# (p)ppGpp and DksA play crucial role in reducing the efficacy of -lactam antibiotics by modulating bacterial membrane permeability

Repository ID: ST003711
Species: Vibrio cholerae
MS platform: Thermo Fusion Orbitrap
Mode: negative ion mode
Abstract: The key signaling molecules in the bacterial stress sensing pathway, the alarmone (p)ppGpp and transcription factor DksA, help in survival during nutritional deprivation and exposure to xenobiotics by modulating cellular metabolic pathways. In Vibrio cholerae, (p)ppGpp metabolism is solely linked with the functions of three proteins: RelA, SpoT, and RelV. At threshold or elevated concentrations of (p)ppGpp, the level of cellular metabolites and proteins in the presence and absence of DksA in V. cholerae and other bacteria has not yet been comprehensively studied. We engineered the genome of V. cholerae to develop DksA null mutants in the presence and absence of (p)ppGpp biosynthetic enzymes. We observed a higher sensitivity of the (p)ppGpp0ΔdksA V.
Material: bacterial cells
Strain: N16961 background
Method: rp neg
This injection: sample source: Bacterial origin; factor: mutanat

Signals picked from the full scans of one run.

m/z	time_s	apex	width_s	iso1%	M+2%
613.266	723	9.8e3	16	-	-
344.911	723	9.3e3	37	-	-
94.925	723	8.8e3	41	-	-
270.906	723	8.3e3	21	-	-
628.806	723	7.7e3	23	-	-
452.851	723	7.7e3	37	-	-
654.808	723	7.4e3	20	-	-
192.890	723	7.2e3	23	-	-
216.922	723	7.0e3	25	-	-
542.857	723	7.0e3	27	-	-
354.957	723	7.0e3	30	-	-
239.988	723	6.6e3	41	-	-
401.854	723	6.5e3	25	-	-
609.828	723	6.1e3	39	-	-
702.810	723	6.0e3	23	-	-
207.881	723	5.9e3	14	-	-
441.902	723	5.9e3	25	-	-
473.853	723	5.4e3	14	-	-
436.877	725	1.7e4	45	-	-
334.898	725	1.6e4	34	-	-
592.838	725	1.3e4	27	-	-
198.932	725	1.1e4	48	-	-
114.990	725	1.1e4	16	-	-
404.882	725	1.1e4	27	-	-
384.863	725	1.0e4	43	-	-
326.866	725	1.0e4	21	-	-
712.839	725	9.9e3	27	-	-
521.855	725	9.6e3	21	-	-
284.925	725	8.4e3	30	-	-
541.840	725	8.3e3	28	-	-
394.853	725	8.3e3	21	-	-
336.895	725	8.1e3	30	-	-
209.919	725	7.2e3	25	-	-
387.877	725	6.8e3	36	-	-
248.080	725	6.4e3	16	-	-
402.870	725	6.4e3	23	-	-
409.847	725	5.7e3	16	-	-
360.858	725	5.3e3	7	-	-
479.870	727	1.1e4	34	-	-
660.825	727	1.1e4	25	-	-
453.867	727	1.1e4	32	-	-
324.869	727	1.1e4	21	-	-
547.857	727	1.1e4	37	-	-
560.887	727	9.3e3	32	64	-
258.878	727	8.3e3	16	-	-
661.842	727	7.8e3	32	-	-
546.233	727	7.1e3	16	-	-
588.826	727	6.8e3	30	-	-
421.872	727	4.8e3	7	-	-
283.900	727	4.7e3	12	-	-
463.896	728	2.6e4	41	-	-
157.012	728	2.0e4	94	-	-
530.867	728	1.9e4	34	-	-
411.882	728	1.5e4	41	-	-
504.865	728	1.5e4	39	-	-
387.115	728	9.1e3	92	-	-
256.881	728	8.2e3	25	-	-
419.875	728	8.0e3	21	-	-
296.890	728	7.8e3	34	-	-
103.003	728	5.4e3	25	-	-
522.836	728	4.3e3	12	-	-
531.884	730	2.2e4	37	-	-
276.924	730	1.2e4	32	-	-
240.929	730	1.2e4	62	-	-
392.856	730	9.7e3	25	-	-
352.912	730	8.9e3	37	-	-
650.797	730	7.2e3	20	-	-
260.916	730	7.1e3	27	-	-
146.983	730	6.2e3	43	-	-
420.251	730	4.9e3	7	-	-
462.880	732	2.1e4	34	-	-
174.002	732	1.9e4	44	-	-
323.909	732	1.9e4	66	-	-
308.916	732	1.2e4	46	-	-
91.014	732	1.1e4	20	-	-
391.897	732	1.0e4	55	-	-
396.891	732	9.0e3	39	-	-
438.874	732	7.5e3	32	-	-
316.876	732	6.8e3	30	-	-
640.840	732	6.8e3	32	-	-
184.916	732	6.1e3	41	-	-
628.874	732	5.9e3	21	-	-
228.903	732	5.9e3	28	-	-
339.883	732	5.5e3	32	-	-
734.830	732	4.7e3	32	-	-
428.873	732	4.6e3	25	-	-
314.924	732	4.4e3	11	-	-
394.892	734	3.1e4	48	-	-
582.881	734	2.4e4	43	-	-
332.922	734	2.1e4	37	-	-
243.956	734	1.9e4	57	-	-
598.855	734	1.5e4	39	-	-
379.931	734	1.3e4	41	-	-
442.894	734	1.2e4	55	-	-
589.843	734	7.4e3	34	-	-
520.839	734	7.2e3	30	-	-
254.906	734	5.9e3	28	-	-
469.841	734	4.9e3	25	-	-
455.864	734	4.3e3	20	-	-
294.954	736	3.3e4	66	-	-
520.910	736	1.7e4	44	-	-
468.897	736	1.4e4	39	-	-
255.922	736	1.4e4	55	-	-
311.944	736	1.3e4	53	-	-
349.912	736	1.3e4	35	-	-
599.871	736	1.1e4	39	-	-
572.852	736	1.0e4	32	-	-
666.842	736	8.7e3	34	-	-
430.929	736	8.6e3	48	-	-
281.925	736	8.5e3	32	-	-
615.845	736	8.2e3	20	-	-
480.886	736	7.9e3	35	-	-
667.859	736	6.5e3	28	-	-
566.904	736	6.2e3	32	-	-
683.832	736	6.0e3	9	-	-
137.035	736	5.3e3	28	-	-
292.987	736	4.9e3	34	-	-
708.828	736	4.2e3	21	-	-
410.866	736	4.1e3	23	-	-
657.830	736	3.3e3	18	-	-
362.941	737	3.3e4	48	-	-
400.910	737	1.5e4	35	-	-
162.940	737	1.4e4	35	-	-
91.014	737	1.4e4	27	-	-
328.904	737	1.0e4	39	-	-
322.893	737	7.6e3	30	-	-
510.882	737	7.0e3	44	-	-
578.869	737	6.9e3	30	-	-
393.894	737	5.5e3	35	-	-
146.987	737	5.2e3	41	-	-
526.856	737	4.7e3	25	-	-
470.858	737	4.2e3	11	-	-
605.816	737	3.8e3	32	-	-
452.923	739	2.8e4	55	-	-
264.935	739	2.0e4	44	-	-
170.944	739	1.3e4	62	-	-
650.869	739	1.2e4	41	-	-
536.885	739	1.1e4	35	-	-
417.900	739	9.5e3	37	-	-
257.919	739	7.7e3	39	-	-
553.875	739	6.5e3	46	-	-
718.856	739	6.1e3	28	-	-
366.902	739	5.2e3	28	-	-
298.887	739	5.0e3	41	-	-
407.871	739	4.7e3	30	-	-
621.862	739	4.6e3	39	-	-
547.958	739	3.5e3	20	-	-
588.898	741	1.1e4	39	-	-
112.999	741	1.0e4	80	-	-
485.887	741	8.9e3	28	-	-
604.872	741	7.3e3	37	-	-
548.874	741	5.8e3	39	-	-
230.900	741	5.3e3	34	-	-
444.891	741	4.0e3	19	-	-
374.907	743	1.6e4	53	-	-
90.995	743	7.2e3	39	-	-
486.903	743	6.4e3	39	-	-
145.950	743	5.3e3	48	-	-
363.942	743	5.0e3	16	-	-
515.897	743	4.4e3	20	-	-
269.212	743	4.4e3	58	-	-
595.859	743	3.9e3	14	-	-
398.887	743	3.0e3	12	-	-
204.957	744	1.2e4	48	-	-
114.990	744	9.7e3	11	-	-
325.907	744	8.0e3	32	-	-
244.972	744	5.5e3	48	-	-
172.958	744	5.2e3	55	-	-
131.980	744	4.2e3	14	-	-
112.972	744	2.8e3	12	-	-
154.974	746	2.7e4	43	-	-
132.868	746	2.6e4	9	-	-
376.904	746	7.8e3	34	-	-
390.881	746	6.1e3	43	-	-
498.916	746	6.1e3	44	-	-
543.846	746	4.6e3	20	-	-
656.886	746	3.8e3	41	-	-
306.919	748	2.9e4	55	-	-
605.888	748	6.6e3	46	-	-
218.963	748	5.4e3	18	-	-
364.878	748	5.1e3	27	-	-
150.947	748	4.3e3	19	-	-
173.118	748	4.1e3	11	-	-
127.001	748	3.0e3	12	-	-
401.926	750	2.3e4	66	-	-
112.999	750	1.0e4	9	-	-
537.901	750	9.7e3	58	-	-
313.881	750	5.4e3	71	-	-
475.859	750	3.9e3	30	-	-
319.890	750	3.9e3	14	-	-
237.956	750	3.3e3	28	-	-
469.913	752	1.6e4	66	-	-
418.916	752	8.1e3	60	-	-
459.884	752	7.5e3	46	-	-
181.977	752	6.7e3	69	-	-
296.951	752	4.2e3	20	-	-
367.907	752	4.1e3	48	-	-
280.938	753	1.3e4	35	-	-
184.950	753	8.1e3	43	-	-
166.994	753	5.5e3	18	-	-
420.251	753	4.2e3	59	-	-
464.878	753	4.1e3	34	-	-
104.035	753	3.9e3	16	-	-
149.024	753	3.5e3	12	-	-
315.878	753	3.1e3	19	-	-
91.014	755	1.4e4	19	-	-
527.872	755	5.9e3	37	-	-
201.932	755	5.8e3	30	-	-
222.950	755	4.7e3	42	-	-
155.071	755	4.0e3	34	-	-
367.919	755	3.9e3	32	-	-
327.859	755	3.5e3	35	-	-
112.999	757	1.3e4	9	-	-
561.541	757	5.9e3	53	-	-
306.924	757	4.4e3	12	-	-
90.952	757	3.4e3	71	-	-
126.031	757	3.2e3	19	-	-
617.228	757	3.0e3	12	-	-
249.964	759	7.5e3	73	-	-
91.235	759	5.1e3	60	-	-
136.983	759	4.9e3	16	-	-
298.944	759	4.0e3	23	-	-
117.019	760	2.4e4	59	-	-
136.863	760	1.3e4	25	-	-
231.956	760	3.1e3	14	-	-
76.988	760	3.0e3	16	-	-
385.939	760	2.5e3	16	-	-
408.887	762	4.9e3	51	-	-
387.876	762	4.3e3	21	-	-
152.925	762	4.3e3	41	-	-
115.015	762	3.4e3	19	-	-
232.945	762	3.3e3	16	-	-
129.056	764	1.8e4	68	-	-
476.874	764	4.1e3	14	-	-
403.879	764	2.9e3	16	-	-
348.859	764	2.7e3	11	-	-
90.993	766	1.4e4	53	-	-
138.860	766	3.3e3	14	-	-
277.877	766	3.3e3	14	-	-
192.993	767	2.5e4	50	-	-
202.961	767	4.6e3	50	-	-
435.906	767	3.8e3	9	-	-
320.953	769	6.5e3	30	-	-
169.087	769	3.9e3	18	-	-
299.931	769	3.3e3	18	-	-
203.937	769	2.9e3	12	-	-
158.046	769	2.9e3	19	-	-
143.108	771	3.9e3	46	-	-
164.998	773	5.4e3	50	-	-
306.924	773	2.9e3	16	-	-
90.996	775	8.1e3	18	-	-
554.891	775	5.1e3	68	-	-
193.952	775	4.4e3	39	-	-
232.935	775	3.7e3	34	-	-
254.927	775	3.4e3	18	-	-
242.976	776	9.0e3	39	-	-
186.934	776	3.6e3	18	-	-
239.987	776	2.7e3	12	-	-
203.886	778	4.6e3	30	-	-
241.011	778	2.8e3	18	-	-
365.889	778	2.8e3	9	-	-
209.004	778	2.5e3	12	-	-
90.774	780	3.9e3	27	-	-
241.899	780	3.1e3	12	-	-
155.035	780	2.8e3	19	-	-
124.040	780	2.8e3	34	-	-
90.995	782	1.1e4	22	-	-
136.862	782	5.4e3	66	-	-
507.876	782	4.6e3	14	-	-
381.925	782	4.4e3	11	-	-
606.074	782	2.9e3	11	-	-
270.971	783	1.3e4	52	-	-
172.832	783	5.4e3	71	-	-
354.945	783	3.9e3	14	-	-
389.892	783	3.2e3	14	-	-
454.905	783	2.9e3	11	-	-
128.959	785	2.7e4	37	-	-
221.903	785	3.3e3	50	-	-
364.896	785	3.0e3	14	-	-
91.235	787	8.4e3	25	-	-
159.986	787	4.0e3	30	-	-
330.899	787	3.2e3	27	-	-
250.145	787	2.9e3	9	-	-
76.012	787	2.8e3	39	-	-
134.047	789	2.9e4	75	-	-
117.019	789	2.5e4	12	-	-
403.908	789	3.7e3	16	-	-
318.930	789	3.4e3	18	-	-
361.872	789	3.0e3	9	-	-
91.014	790	1.3e4	23	-	-
114.990	790	7.3e3	12	-	-
286.919	790	3.4e3	30	-	-
440.912	790	3.0e3	20	-	-
212.929	792	3.7e3	30	-	-
232.859	794	4.1e3	18	-	-
222.985	794	3.9e3	14	-	-
194.989	794	3.8e3	25	-	-
91.054	794	3.3e3	50	-	-
285.943	796	3.7e3	27	-	-
216.877	798	2.8e4	7	-	-
241.899	798	2.2e4	7	-	-
102.949	798	2.2e4	7	-	-
170.871	798	2.1e4	7	-	-
191.855	798	1.8e4	7	-	-
136.863	798	1.7e4	43	-	-
224.909	798	1.7e4	6	-	-
307.856	798	1.6e4	7	-	-
136.910	798	1.6e4	13	-	-
188.933	798	1.6e4	9	-	-
172.868	798	1.5e4	7	-	-
141.868	798	1.3e4	7	-	-
163.929	798	1.2e4	9	-	-
199.887	798	1.2e4	13	-	-
185.866	798	1.2e4	7	-	-
182.897	798	1.1e4	13	-	-
153.900	798	8.8e3	6	-	-
123.946	798	8.2e3	14	-	-
189.932	798	7.9e3	9	-	-
159.878	798	6.8e3	7	-	-
114.989	798	6.4e3	9	-	-
232.935	798	3.7e3	20	-	-
229.937	798	3.4e3	66	-	-
524.627	800	5.7e3	30	-	-
383.052	800	4.6e3	37	-	-
257.919	800	4.6e3	18	-	-
203.937	800	3.9e3	13	-	-
433.837	800	3.3e3	37	-	-
218.931	800	3.2e3	39	-	-
365.889	803	4.0e3	9	-	-
169.087	803	3.9e3	34	-	-
244.986	803	3.8e3	41	-	-
243.947	803	3.4e3	28	-	-
321.904	803	3.2e3	23	-	-
124.040	803	3.2e3	11	-	-
530.867	805	3.7e3	27	-	-
171.831	805	3.2e3	11	-	-
157.863	807	2.5e3	11	-	-
221.903	810	2.8e3	12	-	-
137.899	812	4.1e3	9	-	-
114.990	814	7.2e3	14	-	-
181.938	814	3.7e3	29	-	-
606.075	814	3.4e3	14	-	-
261.813	816	2.4e3	19	-	-
194.856	817	4.2e3	48	-	-
199.899	817	3.9e3	39	-	-
91.235	819	5.4e3	9	-	-
211.947	821	3.3e3	27	-	-
330.899	821	2.4e3	14	-	-
90.774	823	3.9e3	7	-	-
254.927	823	2.9e3	16	-	-
181.947	823	2.8e3	23	-	-
91.015	824	1.2e4	21	-	-
201.113	824	2.7e3	14	-	-
284.838	828	3.5e3	7	-	-
115.015	831	3.3e3	37	-	-
